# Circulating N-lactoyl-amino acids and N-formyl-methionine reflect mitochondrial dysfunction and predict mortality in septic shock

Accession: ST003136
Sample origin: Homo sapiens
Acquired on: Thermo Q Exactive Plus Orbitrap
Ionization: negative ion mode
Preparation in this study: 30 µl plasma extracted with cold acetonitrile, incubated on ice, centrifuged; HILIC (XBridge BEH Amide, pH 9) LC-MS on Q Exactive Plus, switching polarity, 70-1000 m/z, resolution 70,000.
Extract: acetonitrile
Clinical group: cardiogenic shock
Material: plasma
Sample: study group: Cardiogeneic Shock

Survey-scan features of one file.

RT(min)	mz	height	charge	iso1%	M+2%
2.21	131.071	5.3e5	-	-	-
2.21	212.075	3.5e5	-	-	-
2.21	92.035	3.3e5	-	-	-
2.21	171.848	1.6e5	-	-	-
2.21	226.761	1.5e5	-	-	-
2.21	353.259	1.1e5	-	-	-
2.21	524.089	1.1e5	-	-	-
2.21	482.078	8.6e4	-	-	-
2.21	485.059	6.5e4	-	-	-
2.21	562.970	6.4e4	-	-	-
2.23	351.144	3.2e5	-	-	-
2.23	353.081	2.2e5	-	-	-
2.23	250.766	1.3e5	-	-	-
2.23	80.914	1.2e5	-	-	-
2.23	328.162	1.1e5	-	-	-
2.23	335.151	1.1e5	-	-	-
2.23	714.318	1.1e5	-	-	-
2.23	336.160	1.0e5	-	-	-
2.23	299.685	1.0e5	-	-	-
2.23	95.014	6.8e4	-	-	-
2.23	125.035	6.3e4	-	-	-
2.23	197.155	4.1e4	-	-	-
2.25	353.382	4.6e5	1	22	-
2.25	301.683	3.1e5	-	-	-
2.25	352.935	3.1e5	1	20	-
2.25	114.936	2.4e5	-	-	-
2.25	275.970	1.3e5	-	-	-
2.25	354.194	1.3e5	-	-	-
2.25	159.029	1.0e5	-	-	-
2.25	88.543	9.1e4	-	-	-
2.25	850.499	7.7e4	-	-	-
2.27	88.292	6.3e5	-	-	-
2.27	438.177	5.1e5	-	-	-
2.27	159.103	4.9e5	-	-	-
2.27	581.365	4.0e5	-	-	-
2.27	354.141	3.4e5	-	-	-
2.27	449.254	2.2e5	1	45	-
2.27	117.019	2.1e5	-	-	-
2.27	874.508	1.9e5	1	48	-
2.27	872.493	1.6e5	1	60	-
2.27	521.251	1.2e5	-	-	-
2.27	483.062	1.2e5	-	-	-
2.27	505.220	1.0e5	-	-	-
2.27	876.522	1.0e5	-	-	-
2.27	580.326	8.3e4	-	-	-
2.27	656.273	5.2e4	-	-	-
2.27	830.446	5.1e4	-	-	-
2.29	537.331	7.1e5	-	-	-
2.29	435.163	4.5e5	-	-	-
2.29	707.394	2.2e5	-	-	-
2.29	87.007	1.9e5	-	-	-
2.29	85.029	1.6e5	-	-	-
2.29	707.265	1.5e5	-	-	-
2.29	484.047	8.7e4	-	-	-
2.29	568.363	6.4e4	-	-	-
2.29	147.947	6.4e4	-	-	-
2.29	223.134	6.2e4	-	-	-
2.29	77.468	6.1e4	-	-	-
2.29	166.993	5.8e4	-	-	-
2.29	832.462	5.2e4	-	-	-
2.31	848.493	5.8e5	1	49	-
2.31	78.706	5.3e5	-	-	-
2.31	561.331	2.5e5	1	35	-
2.31	71.014	2.0e5	-	-	-
2.31	78.818	1.2e5	-	-	-
2.31	454.088	1.2e5	-	-	-
2.31	77.469	1.1e5	-	-	-
2.31	145.087	9.0e4	-	-	-
2.31	721.307	8.7e4	-	-	-
2.31	140.986	7.9e4	-	-	-
2.31	163.113	7.3e4	-	-	-
2.31	816.576	6.8e4	-	-	-
2.31	558.235	6.3e4	-	-	-
2.31	136.040	6.1e4	-	-	-
2.31	176.834	5.5e4	-	-	-
2.31	280.236	5.5e4	-	-	-
2.31	189.004	4.3e4	-	-	-
2.33	478.294	5.3e5	-	-	-
2.33	707.379	2.1e5	-	-	-
2.33	457.171	1.7e5	-	-	-
2.33	477.282	1.6e5	-	-	-
2.33	146.987	1.6e5	-	-	-
2.33	552.331	1.5e5	-	-	-
2.33	526.294	1.3e5	-	-	-
2.33	80.372	1.2e5	-	-	-
2.33	181.051	7.4e4	-	-	-
2.33	113.036	7.0e4	-	-	-
2.33	439.234	6.6e4	-	-	-
2.33	121.259	4.5e4	-	-	-
2.33	172.142	4.1e4	-	-	-
2.33	125.047	3.6e4	-	-	-
2.35	524.278	5.4e5	1	28	-
2.35	556.352	2.5e5	-	-	-
2.35	538.335	2.1e5	1	27	48
2.35	239.079	1.9e5	-	-	-
2.35	864.488	9.7e4	-	-	-
2.35	745.306	7.5e4	-	-	-
2.35	375.144	6.3e4	-	-	-
2.37	124.040	1.3e5	-	-	-
2.37	323.019	1.2e5	-	-	-
2.37	259.109	5.2e4	-	-	-
2.37	181.054	4.9e4	-	-	-
2.37	253.135	3.8e4	-	-	-
2.37	135.045	3.7e4	-	-	-
2.39	155.002	6.9e5	-	-	-
2.39	391.134	3.1e5	1	21	-
2.39	223.061	2.9e5	-	-	-
2.39	480.310	2.7e5	1	41	-
2.39	504.172	2.0e5	-	-	-
2.39	687.058	1.7e5	-	-	-
2.39	556.326	1.5e5	1	36	-
2.39	199.109	9.2e4	-	-	-
2.39	106.041	7.3e4	-	-	-
2.39	125.900	6.8e4	-	-	-
2.39	227.202	5.6e4	-	-	-
2.39	213.078	5.1e4	-	-	-
2.39	80.483	3.9e4	-	-	-
2.41	389.137	9.2e5	-	-	-
2.41	500.279	7.2e5	1	35	-
2.41	83.025	6.9e5	-	-	-
2.41	481.046	3.5e5	1	30	73
2.41	171.139	3.1e5	-	-	-
2.41	127.040	2.4e5	-	-	-
2.41	119.017	2.4e5	-	-	-
2.41	129.019	1.6e5	-	-	-
2.41	406.022	1.6e5	-	-	-
2.41	467.156	1.6e5	-	-	-
2.41	479.297	1.5e5	-	-	-
2.41	130.066	1.3e5	-	-	-
2.41	538.079	1.2e5	-	-	-
2.41	845.168	9.4e4	-	-	-
2.41	106.044	9.1e4	-	-	-
2.41	193.035	8.0e4	-	-	-
2.41	379.002	5.8e4	-	-	-
2.41	172.958	5.1e4	-	-	-
2.41	255.087	4.2e4	-	-	-
2.41	132.929	3.9e4	-	-	-
2.43	150.056	7.9e5	1	7	-
2.43	713.189	2.8e5	1	34	-
2.43	174.056	1.8e5	-	-	-
2.43	175.098	1.5e5	-	-	-
2.43	948.355	1.0e5	-	-	-
2.43	731.312	9.3e4	-	-	-
2.43	502.295	7.1e4	-	-	-
2.43	135.971	5.6e4	-	-	-
2.43	127.001	5.2e4	-	-	-
2.45	476.278	6.1e5	-	-	-
2.45	369.137	1.5e5	-	-	-
2.47	516.018	3.5e5	1	24	-
2.47	532.949	1.0e5	-	-	-
2.47	534.947	1.0e5	-	-	-
2.47	166.045	9.6e4	-	-	-
2.47	538.039	7.7e4	-	-	-
2.47	227.067	6.6e4	-	-	-
2.47	526.315	5.9e4	-	-	-
2.47	470.083	4.5e4	-	-	-
2.47	85.066	4.4e4	-	-	-
2.47	76.970	4.2e4	-	-	-
2.49	115.040	7.9e5	-	-	-
2.49	169.123	1.6e5	-	-	-
2.50	452.278	3.2e5	1	26	-
2.50	475.005	1.7e5	-	-	-
2.50	564.209	1.3e5	-	-	-
2.50	797.056	8.3e4	-	-	-
2.50	143.071	8.2e4	-	-	-
2.50	272.995	8.0e4	-	-	-
2.50	337.039	6.9e4	-	-	-
2.50	100.897	6.7e4	-	-	-
2.52	490.996	4.0e5	1	20	-
2.52	156.012	3.6e5	-	-	-
2.52	145.051	3.3e5	-	-	-
2.52	648.076	2.8e5	1	25	-
2.52	98.007	2.2e5	-	-	-
2.52	96.970	1.9e5	-	-	-
2.52	535.026	1.7e5	-	-	-
2.52	132.970	1.2e5	-	-	-
2.52	923.201	1.1e5	-	-	-
2.52	251.031	1.0e5	-	-	-
2.52	469.226	8.9e4	-	-	-
2.52	277.064	7.8e4	-	-	-
2.52	98.967	7.4e4	-	-	-
2.52	166.957	6.8e4	-	-	-
2.52	369.394	5.5e4	-	-	-
2.54	229.081	3.9e5	-	-	-
2.54	287.612	3.4e5	-	-	-
2.54	149.036	2.4e5	-	-	-
2.54	552.948	2.4e5	-	-	-
2.54	99.003	2.1e5	-	-	-
2.54	127.999	2.0e5	-	-	-
2.54	179.028	1.7e5	-	-	-
2.54	490.003	1.6e5	-	-	-
2.54	112.022	1.6e5	-	-	-
2.54	206.082	1.5e5	-	-	-
2.54	255.631	1.5e5	-	-	-
2.54	821.170	1.5e5	-	-	-
2.54	234.059	1.4e5	-	-	-
2.54	180.013	1.3e5	-	-	-
2.54	277.067	1.2e5	-	-	-
2.54	70.024	1.2e5	-	-	-
2.54	103.015	1.1e5	-	-	-
